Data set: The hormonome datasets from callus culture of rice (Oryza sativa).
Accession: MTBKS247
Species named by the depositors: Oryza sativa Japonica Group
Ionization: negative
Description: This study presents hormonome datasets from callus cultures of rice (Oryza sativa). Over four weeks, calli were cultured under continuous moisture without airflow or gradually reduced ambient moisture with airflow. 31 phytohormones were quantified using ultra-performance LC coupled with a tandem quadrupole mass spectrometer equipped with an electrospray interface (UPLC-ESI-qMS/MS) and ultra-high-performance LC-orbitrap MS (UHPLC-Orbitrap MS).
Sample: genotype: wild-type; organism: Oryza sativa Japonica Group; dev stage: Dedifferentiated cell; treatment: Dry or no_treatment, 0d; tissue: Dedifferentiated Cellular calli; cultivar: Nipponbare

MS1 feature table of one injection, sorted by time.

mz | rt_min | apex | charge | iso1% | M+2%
291.195 | 6.06 | 1.9e3 | - | - | -
291.109 | 6.09 | 1.2e5 | - | - | -
289.051 | 6.10 | 2.7e4 | - | - | -
291.135 | 6.10 | 2.9e5 | - | - | -
289.076 | 6.11 | 1.1e5 | - | - | -
291.091 | 6.12 | 1.5e5 | - | - | -
289.139 | 6.15 | 4.2e3 | - | - | -
291.172 | 6.18 | 9.8e4 | - | - | -
289.166 | 6.19 | 5.8e6 | - | - | -
291.181 | 6.19 | 4.1e5 | - | - | -
289.149 | 6.22 | 2.6e5 | - | - | -
291.154 | 6.23 | 4.0e3 | - | - | -
289.121 | 6.29 | 2.8e3 | - | - | -
291.099 | 6.32 | 1.6e4 | - | - | -
289.051 | 6.32 | 7.6e3 | - | - | -
289.142 | 6.32 | 5.4e3 | - | - | -
289.140 | 6.32 | 5.3e3 | - | - | -
291.164 | 6.33 | 1.0e5 | - | - | -
289.113 | 6.36 | 3.3e5 | - | - | -
291.063 | 6.36 | 1.5e4 | - | - | -
291.072 | 6.37 | 6.7e3 | - | - | -
289.076 | 6.37 | 1.4e5 | - | - | -
291.181 | 6.41 | 3.3e5 | - | - | -
289.140 | 6.43 | 5.9e3 | - | - | -
291.145 | 6.43 | 1.0e5 | - | - | -
291.055 | 6.44 | 2.5e4 | - | - | -
291.108 | 6.46 | 1.1e5 | - | - | -
291.091 | 6.47 | 7.9e5 | - | - | -
289.166 | 6.48 | 1.7e6 | - | - | -
291.171 | 6.50 | 2.9e4 | - | - | -
289.130 | 6.50 | 5.0e5 | - | - | -
291.135 | 6.51 | 2.2e4 | - | - | -
289.104 | 6.53 | 1.5e4 | - | - | -
291.035 | 6.56 | 3.7e3 | - | - | -
289.202 | 6.56 | 1.8e3 | - | - | -
291.161 | 6.57 | 1.5e3 | - | - | -
291.046 | 6.59 | 6.6e3 | - | - | -
291.195 | 6.59 | 1.2e3 | - | - | -
289.051 | 6.59 | 1.2e5 | - | - | -
289.093 | 6.64 | 9.8e4 | - | - | -
291.009 | 6.68 | 1.8e3 | - | - | -
289.130 | 6.69 | 4.1e5 | - | - | -
291.162 | 6.69 | 1.4e3 | - | - | -
291.054 | 6.73 | 1.7e4 | - | - | -
291.063 | 6.75 | 1.9e4 | - | - | -
291.181 | 6.78 | 2.8e5 | - | - | -
289.050 | 6.82 | 2.3e3 | - | - | -
289.112 | 6.85 | 9.8e4 | - | - | -
289.120 | 6.86 | 3.7e4 | - | - | -
291.096 | 6.87 | 6.3e5 | - | - | -
289.083 | 6.91 | 4.2e7 | - | - | -
291.089 | 6.92 | 7.7e5 | - | - | -
291.145 | 6.96 | 1.8e5 | - | - | -
288.992 | 6.98 | 2.5e4 | - | - | -
291.011 | 6.99 | 2.1e3 | - | - | -
289.140 | 6.99 | 1.3e4 | - | - | -
289.166 | 7.02 | 1.7e6 | - | - | -
291.181 | 7.03 | 4.9e5 | - | - | -
291.136 | 7.07 | 1.5e4 | - | - | -
291.109 | 7.08 | 8.3e4 | - | - | -
291.055 | 7.11 | 1.2e5 | - | - | -
289.140 | 7.13 | 3.4e3 | - | - | -
291.099 | 7.15 | 1.1e5 | - | - | -
291.091 | 7.18 | 1.3e5 | - | - | -
289.076 | 7.19 | 1.7e5 | - | - | -
289.051 | 7.22 | 2.0e4 | - | - | -
291.145 | 7.22 | 2.6e5 | - | - | -
291.171 | 7.26 | 3.0e4 | - | - | -
289.166 | 7.26 | 1.9e6 | - | - | -
291.099 | 7.30 | 1.6e5 | - | - | -
289.040 | 7.31 | 3.2e3 | - | - | -
289.103 | 7.32 | 9.1e3 | - | - | -
291.012 | 7.32 | 1.4e4 | - | - | -
289.149 | 7.37 | 1.4e5 | - | - | -
289.093 | 7.39 | 6.1e4 | - | - | -
291.045 | 7.39 | 1.4e3 | - | - | -
291.127 | 7.40 | 3.9e3 | - | - | -
290.988 | 7.41 | 1.6e3 | - | - | -
289.201 | 7.42 | 3.8e3 | - | - | -
291.195 | 7.43 | 1.2e3 | - | - | -
291.135 | 7.46 | 7.7e4 | - | - | -
289.129 | 7.46 | 3.8e6 | - | - | -
291.091 | 7.47 | 3.9e4 | - | - | -
289.113 | 7.49 | 2.9e4 | - | - | -
137.097 | 7.53 | 1.3e3 | - | - | -
137.049 | 7.54 | 7.0e3 | - | - | -
137.052 | 7.54 | 5.8e3 | - | - | -
136.991 | 7.56 | 2.1e3 | - | - | -
137.036 | 7.56 | 2.8e3 | - | - | -
141.092 | 7.57 | 1.0e4 | - | - | -
141.056 | 7.58 | 2.2e4 | - | - | -
137.004 | 7.61 | 1.8e3 | - | - | -
141.017 | 7.65 | 3.2e4 | - | - | -
137.020 | 7.66 | 5.2e3 | - | - | -
136.999 | 7.66 | 1.2e3 | - | - | -
141.031 | 7.68 | 3.5e3 | - | - | -
137.072 | 7.71 | 5.4e2 | - | - | -
141.050 | 7.71 | 3.8e3 | - | - | -
141.046 | 7.71 | 7.5e2 | - | - | -
141.039 | 7.72 | 5.2e2 | - | - | -
